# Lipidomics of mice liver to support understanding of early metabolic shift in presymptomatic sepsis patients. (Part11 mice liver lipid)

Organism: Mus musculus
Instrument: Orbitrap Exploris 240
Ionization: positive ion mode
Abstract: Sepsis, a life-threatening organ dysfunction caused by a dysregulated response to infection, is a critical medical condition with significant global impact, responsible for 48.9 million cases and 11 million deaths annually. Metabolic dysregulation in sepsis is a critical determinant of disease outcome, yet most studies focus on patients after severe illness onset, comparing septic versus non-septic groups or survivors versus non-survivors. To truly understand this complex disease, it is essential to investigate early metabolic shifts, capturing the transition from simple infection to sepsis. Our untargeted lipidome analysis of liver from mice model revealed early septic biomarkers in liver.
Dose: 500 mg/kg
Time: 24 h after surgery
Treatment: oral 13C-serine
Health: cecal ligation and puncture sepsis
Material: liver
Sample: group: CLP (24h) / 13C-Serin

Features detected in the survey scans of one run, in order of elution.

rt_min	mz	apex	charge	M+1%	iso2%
3.89	774.563	1.3e5	1	54	-
3.90	340.394	8.3e5	1	27	4
3.91	360.324	1.8e5	1	24	-
3.91	560.423	1.3e5	1	32	-
3.92	624.520	2.8e5	1	35	-
3.92	860.544	2.5e5	1	45	17
3.92	596.488	1.2e5	-	-	-
3.92	407.316	1.2e5	-	-	-
3.93	688.162	5.9e5	1	58	46
3.93	638.463	1.7e5	1	42	-
3.94	666.495	1.7e5	1	52	-
4.01	371.240	2.5e5	1	17	-
4.01	236.168	1.6e5	-	-	-
4.01	232.928	1.3e5	-	-	-
4.02	586.439	4.3e5	1	40	-
4.02	513.349	2.9e5	1	37	-
4.02	732.222	1.7e5	1	68	63
4.03	710.521	1.5e5	1	52	-
4.03	682.488	1.4e5	1	50	-
4.04	836.544	8.6e5	1	51	-
4.04	654.458	1.5e5	1	43	-
4.04	841.499	1.4e5	1	54	-
4.04	819.517	1.3e5	1	60	-
4.05	398.399	1.5e5	-	-	-
4.10	606.476	2.2e5	1	38	-
4.10	595.137	2.1e5	1	60	39
4.11	667.177	6.9e5	1	69	51
4.11	312.326	3.1e5	1	24	-
4.11	730.245	2.7e5	1	64	51
4.11	568.459	1.4e5	1	38	-
4.11	783.592	1.2e5	1	40	-
4.14	624.255	6.9e5	1	54	33
4.14	638.271	1.3e5	1	44	38
4.16	503.887	1.3e6	2	75	-
4.16	1006.769	3.0e5	1	66	20
4.17	336.261	1.3e5	3	74	-
4.18	642.211	1.5e5	1	54	46
4.24	730.245	1.4e5	1	71	-
4.26	838.559	1.6e5	1	55	-
4.31	886.559	1.7e5	1	55	17
4.32	822.564	1.5e5	1	65	-
4.33	726.530	5.6e5	1	55	15
4.33	670.468	4.8e5	1	48	12
4.33	576.465	1.3e5	1	39	-
4.34	698.498	2.0e5	1	44	-
4.34	822.147	1.2e5	1	76	65
4.36	783.110	1.4e5	-	-	-
4.37	804.226	1.5e5	1	81	84
4.39	790.212	6.7e5	1	73	56
4.39	503.887	4.3e5	2	72	-
4.39	784.110	1.3e5	-	-	-
4.40	1006.770	1.6e5	1	63	-
4.40	667.177	1.3e5	1	58	44
4.40	730.245	1.2e5	1	71	56
4.41	496.472	1.3e5	1	43	-
4.44	371.101	6.2e5	1	32	16
4.44	445.120	2.3e5	1	41	23
4.44	580.228	2.1e5	1	48	-
4.48	843.600	7.7e5	1	53	18
4.48	422.399	5.9e5	1	27	-
4.48	857.615	5.5e5	1	62	20
4.48	806.508	2.1e5	1	56	-
4.48	842.578	2.1e5	-	-	-
4.48	620.492	1.8e5	1	45	-
4.48	828.565	1.8e5	-	-	-
4.50	557.456	1.9e5	1	43	-
4.53	376.313	9.1e5	2	51	-
4.53	751.619	8.7e5	1	46	11
4.53	823.605	3.0e5	1	40	16
4.53	852.554	2.2e5	1	60	33
4.54	595.137	3.7e5	1	58	40
4.54	412.306	1.4e5	2	59	-
4.54	856.305	1.2e5	-	-	-
4.55	640.195	2.4e5	1	66	41
4.58	658.439	3.4e5	1	47	13
4.58	585.349	1.7e5	1	42	-
4.61	636.448	1.4e5	1	38	-
4.63	694.525	2.0e5	1	43	-
4.63	866.590	1.4e5	1	58	-
4.67	638.463	1.5e5	-	-	-
4.68	666.495	1.5e5	1	43	-
4.71	446.121	2.6e5	-	-	-
4.72	282.905	4.2e5	-	-	-
4.72	818.590	3.1e5	-	-	-
4.73	829.557	8.4e5	-	-	-
4.73	371.101	7.8e5	1	35	-
4.73	528.410	2.2e5	-	-	-
4.74	803.244	1.2e6	-	-	-
4.74	790.248	1.0e6	1	74	46
4.74	828.554	8.8e5	-	-	-
4.74	822.277	8.0e5	-	-	-
4.74	355.070	7.0e5	-	-	-
4.74	359.028	4.9e5	-	-	-
4.74	817.260	4.8e5	-	-	-
4.74	875.651	4.7e5	-	-	-
4.74	350.892	3.5e5	-	-	-
4.75	781.186	1.2e6	1	66	61
4.75	778.325	8.4e5	-	-	-
4.75	445.120	6.2e5	-	-	-
4.75	227.449	4.3e5	-	-	-
4.75	225.043	3.5e5	-	-	-
4.75	297.082	3.4e5	-	-	-
4.75	849.273	2.8e5	-	-	-
4.76	299.062	6.0e5	-	-	-
4.76	227.451	4.6e5	-	-	-
4.76	223.064	3.0e5	-	-	-
4.76	304.300	2.4e5	-	-	-
4.78	698.499	1.3e6	1	41	-
4.78	712.514	5.3e5	-	-	-
4.78	653.441	5.0e5	1	49	-
4.79	703.214	2.0e5	-	-	-
4.79	694.524	1.9e5	-	-	-
4.80	866.591	1.5e5	-	-	-
4.80	521.328	1.2e5	-	-	-
4.81	838.559	6.2e5	1	54	22
4.81	856.640	1.8e5	-	-	-
4.83	552.197	6.1e5	-	-	-
4.83	554.197	1.7e5	1	34	-
4.85	751.619	8.4e5	1	51	12
4.86	376.313	4.9e5	2	44	-
4.88	608.463	1.3e5	-	-	-
4.90	745.154	1.9e5	1	71	58
4.90	783.110	1.8e5	1	76	65
4.91	790.211	6.2e5	1	75	63
4.91	555.441	1.4e5	-	-	-
4.91	842.590	1.4e5	1	43	-
4.91	804.221	1.3e5	-	-	-
4.92	752.547	1.7e5	1	59	-
4.93	696.482	1.6e5	1	59	-
4.95	836.199	1.8e5	1	70	68
4.97	645.476	3.4e5	2	76	-
4.98	430.653	1.4e5	3	82	-
4.99	754.538	7.7e5	1	50	14
4.99	519.139	1.2e5	1	50	-
5.02	786.507	2.1e5	1	43	-
5.08	429.373	6.2e5	-	-	-
5.09	469.365	5.4e5	1	46	10
5.09	430.377	3.0e5	1	22	-
5.09	448.391	2.3e5	1	39	-
5.10	772.549	3.6e5	1	47	-
5.10	590.481	1.5e5	1	39	-
5.16	778.538	1.2e6	1	54	-
5.16	900.559	4.0e5	1	58	19
5.18	788.543	6.0e5	1	47	-
5.18	672.454	1.7e5	1	55	-
5.20	627.424	2.0e5	1	38	-
5.22	678.531	4.1e5	1	48	14
5.23	686.182	3.9e5	1	64	54
5.23	645.978	1.5e5	-	-	-
5.23	650.501	1.4e5	-	-	-
5.24	669.155	1.2e5	-	-	-
5.26	802.536	1.6e5	1	49	-
5.27	645.475	1.4e5	-	-	-
5.27	622.468	1.4e5	1	34	-
5.28	804.226	3.9e5	1	74	61
5.28	767.136	3.2e5	1	59	61
5.28	783.110	3.1e5	1	75	61
5.28	818.241	2.3e5	1	68	57
5.31	462.147	5.5e5	1	36	20
5.31	445.120	3.3e5	1	34	22
5.31	701.559	2.2e5	1	40	-
5.32	790.556	1.7e5	1	37	-
5.33	830.494	2.2e5	1	75	-
5.33	836.522	2.0e5	1	65	18
5.33	826.535	1.5e5	1	44	-
5.33	846.460	1.4e5	1	66	32
5.35	426.431	1.4e5	-	-	-
5.39	762.507	1.7e5	1	44	-
5.39	738.371	1.2e5	-	-	-
5.40	698.274	5.6e5	1	66	53
5.40	593.158	4.3e5	1	51	40
5.40	912.197	3.0e5	1	85	67
5.40	684.454	2.8e5	1	51	-
5.40	611.365	1.6e5	1	62	-
5.40	726.304	1.4e5	1	54	40
5.40	355.070	1.3e5	-	-	-
5.41	712.291	1.3e5	1	47	42
5.41	704.779	1.3e5	-	-	-
5.43	716.229	1.6e5	1	62	49
5.44	834.528	1.5e5	1	75	-
5.45	472.436	1.5e5	1	25	-
5.46	427.378	1.4e5	1	29	-
5.48	880.583	1.8e5	1	61	-
5.48	419.315	1.4e5	2	34	-
5.49	630.546	3.5e5	1	49	12
5.49	557.457	3.5e5	1	35	-
5.50	837.621	2.4e5	1	46	24
5.51	859.533	6.4e5	1	58	19
5.51	881.515	5.5e5	1	50	22
5.51	599.504	5.0e5	1	43	12
5.51	897.481	3.5e5	1	47	20
5.51	903.497	1.7e5	-	-	-
5.51	965.467	1.4e5	1	52	-
5.52	754.538	5.9e5	1	55	13
5.52	791.212	4.1e5	1	78	45
5.52	818.241	1.7e5	1	70	67
5.52	804.225	1.5e5	-	-	-
5.53	762.180	5.6e5	1	70	52
5.53	1034.798	1.7e5	1	52	22
5.53	805.226	1.2e5	1	76	48
5.53	767.136	1.2e5	-	-	-
5.55	790.212	6.5e5	-	-	-
5.55	517.903	5.4e5	2	78	-
5.59	768.554	1.9e5	1	56	-
5.60	738.506	2.2e5	1	52	-
5.60	731.368	1.2e5	-	-	-
5.60	731.202	1.2e5	-	-	-
5.61	572.437	1.2e5	-	-	-
5.62	934.029	1.4e5	-	-	-
5.62	432.280	1.2e5	-	-	-
5.63	920.541	1.8e5	1	64	-
5.63	705.029	1.2e5	-	-	-
5.64	940.229	2.4e5	1	67	82
5.64	434.762	1.7e5	2	38	-
5.64	740.876	1.3e5	-	-	-
5.65	912.197	3.6e5	1	80	79
5.65	868.525	2.6e5	1	63	32
5.65	915.197	2.0e5	3	106	-
5.65	982.509	2.0e5	1	59	-
5.65	612.200	2.0e5	1	51	41
5.65	968.260	1.6e5	1	96	88
5.66	203.086	2.2e5	-	-	-
5.66	923.498	1.9e5	1	43	-
5.66	723.864	1.8e5	-	-	-
5.66	758.221	1.6e5	-	-	-
5.66	704.519	1.5e5	-	-	-
5.66	933.694	1.5e5	-	-	-
5.66	904.493	1.4e5	1	48	-
5.66	834.528	1.4e5	-	-	-
5.66	772.563	1.3e5	-	-	-
5.66	953.041	1.2e5	-	-	-
5.67	754.564	5.3e5	1	54	22
5.67	698.499	4.6e5	1	46	-
5.67	885.549	3.6e5	1	61	-
5.67	774.564	3.5e5	1	50	24
5.67	726.529	2.4e5	1	53	-
5.67	907.532	2.4e5	1	62	-
5.67	719.540	1.5e5	-	-	-
5.68	784.513	1.2e6	1	61	31
5.68	625.520	2.3e5	1	58	-
5.68	740.547	1.9e5	1	45	42
5.68	765.224	1.7e5	-	-	-
5.68	806.494	1.4e5	1	65	-
5.68	716.524	1.3e5	-	-	-
5.70	812.523	4.6e5	1	53	18
5.70	835.534	3.3e5	1	51	20
5.70	575.503	2.1e5	1	50	-
5.70	934.029	1.5e5	-	-	-
5.71	857.514	1.7e5	1	64	-
5.72	714.215	1.7e5	1	56	51
5.72	724.034	1.3e5	-	-	-
5.72	719.289	1.2e5	-	-	-
5.73	742.244	5.0e5	1	64	47
5.73	630.546	1.3e5	1	33	-
5.74	836.199	3.0e5	1	77	67
5.76	557.457	3.0e5	1	37	-
5.77	826.536	1.4e5	1	59	-
5.81	940.229	2.9e5	1	85	75
5.81	968.260	2.6e5	1	95	82
5.82	912.197	5.5e5	1	81	70
5.83	689.559	6.5e5	1	46	13
5.85	654.247	2.7e5	1	55	45
5.85	810.528	1.8e5	-	-	-
5.86	903.579	1.5e5	1	40	-
5.86	972.723	1.2e5	-	-	-
5.88	878.575	3.8e5	1	57	20
5.88	368.389	1.2e5	-	-	-
5.91	517.903	2.3e5	2	73	-
5.91	814.536	1.3e5	1	55	-
5.95	762.180	5.6e5	1	62	58
5.95	790.211	2.8e5	1	78	62
5.98	593.158	1.3e5	-	-	-
6.00	620.525	2.3e5	1	40	-
6.00	743.212	1.5e5	-	-	-
6.02	557.457	2.7e5	1	47	-
6.02	648.556	2.0e5	-	-	-
6.02	634.543	1.4e5	-	-	-
6.02	774.899	1.2e5	-	-	-
6.02	597.450	1.2e5	-	-	-
6.03	992.739	1.7e5	-	-	-
6.03	733.546	1.7e5	-	-	-
6.03	245.100	1.5e5	-	-	-
6.03	750.549	1.4e5	-	-	-
6.03	759.228	1.2e5	-	-	-
6.04	810.503	4.2e5	1	62	-
6.04	890.521	2.8e5	1	55	-
6.04	796.549	2.8e5	-	-	-
6.04	775.066	1.6e5	-	-	-
6.04	832.488	1.3e5	-	-	-
6.04	238.099	1.2e5	-	-	-
6.05	371.240	3.9e5	-	-	-
6.05	705.212	2.3e5	-	-	-
6.05	556.442	2.2e5	-	-	-
6.05	958.508	1.5e5	-	-	-
6.05	991.736	1.4e5	-	-	-
6.05	894.457	1.3e5	-	-	-
6.06	802.536	9.2e5	1	53	-
6.06	856.585	6.7e5	1	62	-
6.06	902.575	3.8e5	1	44	-
6.06	844.525	3.6e5	1	57	52
6.06	730.245	2.3e5	1	60	-
6.06	864.508	2.0e5	-	-	-
6.06	422.762	1.5e5	-	-	-
6.06	794.511	1.3e5	-	-	-
6.06	543.340	1.3e5	-	-	-
6.07	595.136	3.0e5	-	-	-
6.07	685.187	3.0e5	-	-	-
6.07	818.512	2.4e5	-	-	-
6.07	840.504	1.6e5	-	-	-
6.07	350.254	1.6e5	-	-	-
6.07	232.928	1.6e5	-	-	-
6.07	735.873	1.4e5	-	-	-
6.07	226.159	1.2e5	-	-	-
6.08	702.214	8.4e5	1	59	41
6.08	778.536	7.2e5	1	60	-
6.08	274.274	2.4e5	-	-	-
6.08	797.551	2.3e5	-	-	-
6.08	723.143	1.6e5	-	-	-
6.08	396.332	1.2e5	-	-	-
6.09	228.105	2.4e5	-	-	-
6.09	484.384	2.0e5	-	-	-
6.10	738.507	9.2e5	1	38	-
6.10	891.278	6.5e5	-	-	-
6.10	203.081	5.1e5	-	-	-
6.10	804.490	2.0e5	-	-	-
6.10	225.132	1.7e5	-	-	-
6.11	223.064	3.1e5	-	-	-
6.11	896.298	3.0e5	-	-	-
6.11	760.565	2.1e5	-	-	-
6.11	819.209	2.1e5	-	-	-
6.11	445.120	2.0e5	-	-	-
6.11	848.516	1.6e5	-	-	-
6.12	851.145	7.7e5	1	73	-
6.12	817.214	6.4e5	-	-	-
6.12	268.978	3.1e5	-	-	-
6.12	227.450	2.9e5	-	-	-
6.12	388.254	1.8e5	-	-	-
6.12	283.175	1.7e5	-	-	-
6.12	212.816	1.7e5	-	-	-
6.12	213.065	1.5e5	-	-	-
6.14	815.215	9.1e5	-	-	-
6.14	851.359	6.6e5	-	-	-
6.14	864.267	5.1e5	-	-	-
6.14	865.268	5.1e5	1	72	-
6.14	764.545	4.6e5	1	58	-
6.14	359.029	3.9e5	-	-	-
6.14	214.918	2.9e5	-	-	-
6.14	438.379	2.5e5	-	-	-
6.14	212.565	2.3e5	-	-	-
6.14	535.336	2.3e5	-	-	-
6.14	238.100	1.7e5	-	-	-
6.14	418.880	1.7e5	-	-	-
6.15	851.166	5.2e5	-	-	-
6.15	355.070	4.8e5	-	-	-
6.15	857.203	4.3e5	-	-	-
6.15	285.010	2.7e5	-	-	-
6.15	440.358	2.2e5	-	-	-
6.15	308.025	2.0e5	-	-	-
6.15	227.175	1.3e5	-	-	-
6.16	816.213	1.0e6	-	-	-
6.16	877.263	8.8e5	-	-	-
6.16	203.086	8.3e5	-	-	-
6.16	299.062	4.5e5	-	-	-
6.16	220.935	1.6e5	-	-	-
6.16	496.421	1.5e5	-	-	-
6.17	895.300	7.1e5	-	-	-
6.17	842.592	2.4e5	-	-	-
6.18	818.214	2.3e5	-	-	-
6.18	760.222	1.9e5	-	-	-
6.21	521.328	1.2e5	-	-	-
6.23	626.216	9.6e5	1	56	35
6.23	557.456	1.5e5	-	-	-
6.23	704.518	1.2e5	-	-	-
6.24	790.562	1.8e5	1	64	-
6.25	376.296	1.9e5	-	-	-
6.25	519.138	1.5e5	-	-	-
6.25	654.247	1.3e5	-	-	-
6.27	582.473	6.4e5	1	45	-
6.27	724.144	5.4e5	-	-	-
6.27	726.142	2.0e5	1	64	-
6.27	811.531	1.9e5	-	-	-
6.28	685.187	6.9e5	-	-	-
6.28	723.143	6.4e5	-	-	-
6.28	751.583	5.5e5	1	40	-
6.28	686.188	5.3e5	-	-	-
6.28	707.169	3.0e5	1	66	50
6.28	810.529	2.2e5	-	-	-
6.28	902.519	1.9e5	-	-	-
6.28	475.741	1.3e5	-	-	-
6.29	744.261	8.1e5	1	64	43
6.29	595.137	6.7e5	1	60	41
6.29	687.185	4.2e5	1	58	-
6.29	873.546	3.0e5	1	52	-
6.29	996.479	2.3e5	-	-	-
6.29	484.384	1.6e5	-	-	-
6.29	758.277	1.6e5	-	-	-
6.29	992.070	1.3e5	-	-	-
6.29	752.885	1.3e5	-	-	-
6.29	760.056	1.2e5	-	-	-
6.30	890.575	6.2e5	1	50	-
